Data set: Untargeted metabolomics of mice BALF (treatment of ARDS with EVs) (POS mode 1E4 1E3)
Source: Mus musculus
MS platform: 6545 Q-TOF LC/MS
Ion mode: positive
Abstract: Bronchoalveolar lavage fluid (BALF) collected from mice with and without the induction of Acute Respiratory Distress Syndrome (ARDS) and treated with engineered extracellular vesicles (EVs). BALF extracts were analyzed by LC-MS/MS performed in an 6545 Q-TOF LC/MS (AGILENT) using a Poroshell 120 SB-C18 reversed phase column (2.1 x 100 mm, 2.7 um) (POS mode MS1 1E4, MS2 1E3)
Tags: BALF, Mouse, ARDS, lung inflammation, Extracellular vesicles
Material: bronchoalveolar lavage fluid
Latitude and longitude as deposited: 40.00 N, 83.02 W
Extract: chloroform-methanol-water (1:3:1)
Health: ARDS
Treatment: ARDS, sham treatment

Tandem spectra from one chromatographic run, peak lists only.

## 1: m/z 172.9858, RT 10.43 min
57.9584/1.2
68.9807/4.3
76.9279/8.4
108.9517/1.2
129.0032/2.9
136.9450/6.4
140.9233/3.6
140.9821/13.8
140.9999/7.4
154.9744/25.8
155.1007/3.4
158.0060/15.7
172.9862/100.0

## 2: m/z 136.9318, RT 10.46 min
61.0270/9.7
83.9150/2.0
84.9619/7.5
84.9785/1.4
104.9737/1.8
106.9732/5.1
118.9225/2.8
119.0089/11.0
119.9531/6.3
119.9945/0.6
127.9962/13.1
128.0307/0.5
134.9365/7.3
136.9316/100.0

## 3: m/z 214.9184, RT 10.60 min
57.0703/3.4
127.1613/3.2
136.9309/18.1
140.9183/1.6
144.9792/4.2
150.9730/6.5
155.0695/5.1
168.9550/1.2
170.9257/2.3
173.9878/1.7
182.9402/27.5
182.9530/14.2
183.0103/0.8
183.1867/1.5
196.9298/3.1
196.9475/2.9
196.9693/1.4
198.9146/2.1
214.9187/100.0

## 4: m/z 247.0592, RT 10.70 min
58.0646/13.4
69.0678/21.2
84.9594/100.0
111.0116/24.8
136.9295/29.0
140.9168/57.2
142.9814/15.1
157.0535/17.3
164.9467/31.5
170.9288/84.4
176.9246/11.1
177.1373/15.8
178.9758/22.5
182.8768/15.3
182.9385/4.4
189.0249/10.6
192.9899/30.1
193.8945/32.0
196.9405/26.0
196.9884/24.9
201.0183/7.8
201.0431/17.4
210.9945/37.9
214.9156/60.2
218.9388/31.5
226.9468/3.7

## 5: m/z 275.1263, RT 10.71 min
70.9797/37.8
84.9585/67.1
95.0880/30.2
159.0595/34.2
165.0883/24.3
166.9377/21.3
167.0362/20.6
169.0509/22.9
183.1897/16.0
185.0182/14.0
185.0537/34.8
185.8929/25.6
192.9349/32.9
193.0720/12.4
196.9188/10.4
196.9429/9.7
196.9833/5.1
197.0257/6.8
198.1467/30.9
199.0601/27.6
208.9288/15.4
210.9184/18.4
211.0644/21.7
214.9179/15.8
220.8911/22.6
222.9313/23.3
224.9028/13.8
224.9878/6.5
226.9336/16.1
228.9339/27.6
229.0719/15.5
238.9648/25.8
238.9895/12.5
243.0820/17.4
256.8843/11.5
275.1303/100.0

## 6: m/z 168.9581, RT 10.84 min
109.0640/6.0
123.0029/8.4
123.1147/17.7
134.9458/7.4
136.8813/8.3
136.9311/100.0
137.0206/13.4
150.9865/4.0
151.0363/63.9
152.9753/14.6
168.9585/49.3

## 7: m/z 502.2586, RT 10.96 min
89.0614/5.6
145.0166/5.7
166.9062/10.9
233.0684/14.0
247.0953/5.8
259.0891/3.5
269.1426/5.3
277.0948/14.3
297.0382/7.6
334.3019/4.8
339.1480/11.2
363.8384/5.2
370.6717/13.1
372.8631/5.2
377.1494/7.3
378.8500/6.1
411.9870/5.3
414.2027/15.8
420.8546/10.9
427.2095/10.4
427.7074/6.8
436.2163/3.7
436.7176/7.9
445.8775/5.8
457.7184/3.0
458.2256/11.8
458.3265/9.6
462.7296/9.5
462.7547/4.2
471.2301/12.0
479.2276/3.3
480.2375/16.0
480.7439/21.7
486.2512/5.5
502.2596/100.0

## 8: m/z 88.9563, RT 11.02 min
56.9439/6.2
59.0069/9.7
60.9716/3.0
60.9871/22.1
65.9845/2.9
74.9828/5.0
80.0006/2.0
86.9525/9.3
88.9534/100.0

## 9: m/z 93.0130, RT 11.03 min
59.9543/5.1
60.9492/4.6
61.0410/4.7
68.9813/4.1
75.0013/14.1
84.9589/8.3
90.9968/9.5
93.0128/100.0

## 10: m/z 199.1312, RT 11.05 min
79.0538/30.7
84.9597/100.0
95.0513/25.2
97.0284/10.4
102.9426/4.4
105.0129/25.6
119.0162/5.7
120.9519/8.9
120.9869/23.4
121.0092/3.1
126.9653/27.2
134.8807/10.0
134.9773/22.3
135.0213/7.5
136.9841/37.4
137.0329/33.0
138.9641/28.1
140.9849/34.3
145.8942/40.6
148.9565/14.4
149.0190/7.3
150.9625/87.6
150.9990/10.7
152.9047/19.7
154.9482/14.7
162.9360/41.3
166.9384/18.4
166.9916/16.6
167.0635/32.4
168.9741/15.8
181.0671/15.5

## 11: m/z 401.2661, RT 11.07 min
95.0466/5.9
111.0420/19.1
112.9896/5.7
128.0721/6.0
139.1147/16.5
157.0849/10.8
179.0405/4.6
181.0840/7.3
182.1511/6.2
195.1360/8.6
210.1170/6.3
210.1497/100.0
214.9201/4.8
227.1406/7.0
228.1570/20.1
237.0506/4.7
239.2449/11.4
255.0889/5.8
256.1909/14.6
265.1039/6.5
270.9280/7.3
273.0994/4.6
281.1516/7.7
287.3453/12.8
293.2460/5.3
303.1136/5.7
315.8364/13.3
332.8921/5.8
333.9578/9.0
337.2115/32.2
337.8517/5.8
343.2983/6.2
355.2289/11.2
378.2127/10.2
382.7159/16.2
383.2583/5.4

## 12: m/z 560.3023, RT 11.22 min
87.0426/1.0
111.0805/0.7
129.1020/1.5
145.0991/0.7
148.0905/1.2
159.0787/0.8
161.0943/0.7
207.1190/1.8
233.1226/1.2
257.1610/0.6
287.7198/0.6
411.3658/0.7
414.2248/0.7
441.0999/0.5
443.2702/0.5
446.1646/0.9
465.2649/0.9
468.1427/1.7
477.6696/1.7
496.8454/0.6
502.0285/1.6
517.7855/1.1
528.3058/0.8
529.2906/1.6
538.2891/0.9
538.7924/1.2
560.3026/100.0

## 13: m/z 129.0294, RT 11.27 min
79.0107/3.0
82.9860/2.2
84.9603/9.0
85.0130/1.7
90.8997/2.1
97.0058/25.7
100.9316/8.7
109.0248/4.0
129.0304/100.0

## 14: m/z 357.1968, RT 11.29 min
64.0058/38.8
89.0596/100.0
102.0696/12.9
113.0539/29.0
152.0573/74.1
171.1136/13.5
174.0715/7.7
204.8867/24.5
209.0459/10.3
211.0236/19.6
212.9199/7.0
213.1084/9.8
240.1098/29.9
253.0770/10.6
254.8701/9.3
262.1281/19.7
262.9438/8.8
271.1794/29.1
274.9269/20.3
278.8718/9.5
291.9252/11.2
293.0673/41.1
294.2067/18.3
296.9528/8.5
303.9417/6.5
306.9835/14.9
312.1227/6.8
312.9793/8.9
314.8784/23.2
320.3770/17.8
320.9556/6.9
339.1497/11.1

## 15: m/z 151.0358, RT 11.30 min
56.9638/7.1
59.0299/16.6
73.0012/7.9
75.0029/26.0
77.0066/13.1
83.0515/8.7
84.9591/21.3
86.9573/14.9
88.9994/38.8
91.0531/8.5
103.0156/100.0
106.9801/11.8
118.8840/8.3
118.9699/26.5
118.9856/32.0
119.0098/14.9
122.9458/11.2
132.9412/5.4
133.0222/37.7

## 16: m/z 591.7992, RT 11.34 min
189.0452/5.2
233.0713/9.4
277.0956/4.9
436.2154/3.3
480.7356/3.4
524.2668/3.6
546.2820/8.2
546.7826/15.7
568.2944/100.0
568.7966/73.4
569.2983/27.3

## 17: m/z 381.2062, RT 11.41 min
155.0948/2.6
165.1274/2.1
175.0529/1.8
206.0901/1.8
276.8926/1.8
287.1485/1.1
311.1731/1.1
355.8563/3.6
369.8713/3.7
372.7310/3.6
373.8799/1.5
374.8745/1.5
378.6819/0.5
381.2078/100.0

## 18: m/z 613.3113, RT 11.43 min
550.6293/0.6
577.4020/0.8
583.8677/0.7
590.3095/13.5
590.8073/6.2
591.3010/0.8
603.9828/1.1
607.8717/0.8
610.6570/1.4
613.3109/100.0

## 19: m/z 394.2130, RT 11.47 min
67.0147/4.7
73.0645/1.6
89.0601/15.8
110.0358/1.5
124.9912/1.5
130.9980/1.5
144.0804/3.1
145.0172/2.0
161.0680/2.1
174.0717/3.7
177.1120/1.8
189.0447/2.1
196.0829/2.2
210.1166/3.3
218.1014/3.8
233.0664/1.7
240.1131/5.0
259.0849/1.8
321.1178/3.5
364.8606/2.4
379.1931/9.9
379.8640/4.3
380.2042/1.7
394.2080/100.0

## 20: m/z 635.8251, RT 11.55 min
233.0706/8.2
277.0952/4.9
524.2659/3.1
590.3076/12.1
590.8119/5.8
612.3204/100.0
612.8214/84.3
613.3258/30.2

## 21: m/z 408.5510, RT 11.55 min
67.0154/65.2
89.0598/53.5
133.0863/23.4
166.0856/14.4
173.0754/16.3
177.1086/28.3
188.9286/16.4
189.0427/15.3
221.1410/32.2
233.0714/86.9
240.1223/17.5
259.0842/50.3
263.1305/30.0
277.0945/29.9
306.1501/34.7
321.1305/14.2
348.1617/24.4
351.0923/18.3
365.1485/49.9
393.8744/100.0
394.2043/46.7

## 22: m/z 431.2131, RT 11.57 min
145.0182/16.5
189.0442/45.1
199.0920/15.1
203.0856/14.1
221.0566/10.2
233.0706/100.0
259.0867/14.8
273.0123/13.2
277.0975/47.8
278.0968/10.8
303.1111/37.1
321.1237/26.5
342.8374/13.2
386.8561/16.8
387.2012/40.5
395.7054/13.7
401.2068/31.0
401.8718/18.1
402.2075/13.5
415.8790/87.2
416.2112/59.7
416.3904/13.5

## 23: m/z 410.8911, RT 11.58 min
67.0134/26.7
71.0487/22.5
88.0012/9.6
89.0594/47.5
111.0427/100.0
131.0091/17.8
154.0728/51.3
172.0314/8.8
175.0546/50.7
177.1111/17.7
195.0625/28.9
221.1166/19.7
305.1464/11.0
341.9149/28.3
353.8323/22.0
356.8753/18.5
378.9909/11.1
410.8877/58.7

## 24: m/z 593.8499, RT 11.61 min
67.0160/18.4
89.0605/100.0
90.0646/5.8
133.0869/45.5
144.0787/27.6
166.0887/5.0
177.1130/23.5
188.1051/8.3
221.1357/5.7
265.1681/3.6
393.2068/4.3
479.2394/3.2

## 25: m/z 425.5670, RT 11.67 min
75.0244/9.2
86.9992/10.0
89.0568/16.8
107.0072/5.5
111.0429/100.0
131.0284/14.1
131.0723/9.9
133.0828/11.7
144.0779/21.0
155.0633/21.7
165.9924/13.3
177.1175/13.2
195.0602/16.5
198.0997/17.4
199.0962/30.3
206.1234/15.8
263.1042/9.8
304.1846/5.5
307.1321/7.2
352.1634/16.5
360.9692/7.0
391.1944/5.8
411.3511/7.1

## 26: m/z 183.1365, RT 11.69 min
73.0019/8.7
75.0247/30.7
86.0054/9.9
119.0118/3.0
133.8988/9.4
133.9130/2.0
135.0293/21.7
154.9696/2.6
183.1361/100.0

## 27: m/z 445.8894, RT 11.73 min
67.0166/27.9
89.0571/40.1
118.0954/20.7
131.0620/40.3
139.0251/27.4
141.0731/23.5
173.0673/12.1
175.0580/18.6
233.0704/64.4
259.0846/28.4
262.1210/19.1
264.1257/26.1
277.0982/29.2
278.0997/40.3
321.1288/26.0
371.8515/12.0
394.2116/12.8
415.8790/95.7
416.2121/75.5
430.2155/23.6
430.8833/100.0
431.2189/42.2
436.2036/19.1

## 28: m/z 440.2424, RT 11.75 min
66.9312/4.2
67.0159/9.4
87.0420/4.1
89.0589/6.5
104.9846/3.0
110.0474/5.3
111.0415/7.6
131.0322/2.1
133.0860/2.0
175.0539/5.1
177.0839/1.4
177.2304/3.7
195.0570/4.2
199.0900/2.7
219.0749/1.2
267.1082/1.2
311.8116/3.9
425.8989/3.4
440.2412/100.0

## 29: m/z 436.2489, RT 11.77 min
64.0065/13.9
89.0601/100.0
117.0520/16.8
130.0471/28.9
131.0609/84.4
133.0855/29.7
136.0521/14.6
137.0506/11.2
146.0700/11.2
152.0597/14.8
174.0721/8.9
175.0953/7.9
177.1092/6.1
183.0574/9.9
204.0750/11.4
240.1081/14.1
264.1129/7.1
284.1448/8.0
306.1461/14.9
321.1188/6.0
328.1642/20.4
350.1753/9.9
350.6851/8.3
359.1905/18.6

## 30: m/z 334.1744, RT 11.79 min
64.0087/23.0
67.0150/34.8
89.0604/97.0
110.0305/99.4
133.0823/32.7
166.0956/55.3
173.0655/22.0
185.1001/35.0
186.9300/35.2
189.0423/84.4
233.0709/17.2
235.0703/15.8
239.1015/20.5
247.0772/11.7
249.1177/100.0
259.0847/27.8
262.7692/12.3
265.8765/29.5
283.8832/47.4
298.8969/13.1
321.1155/33.5
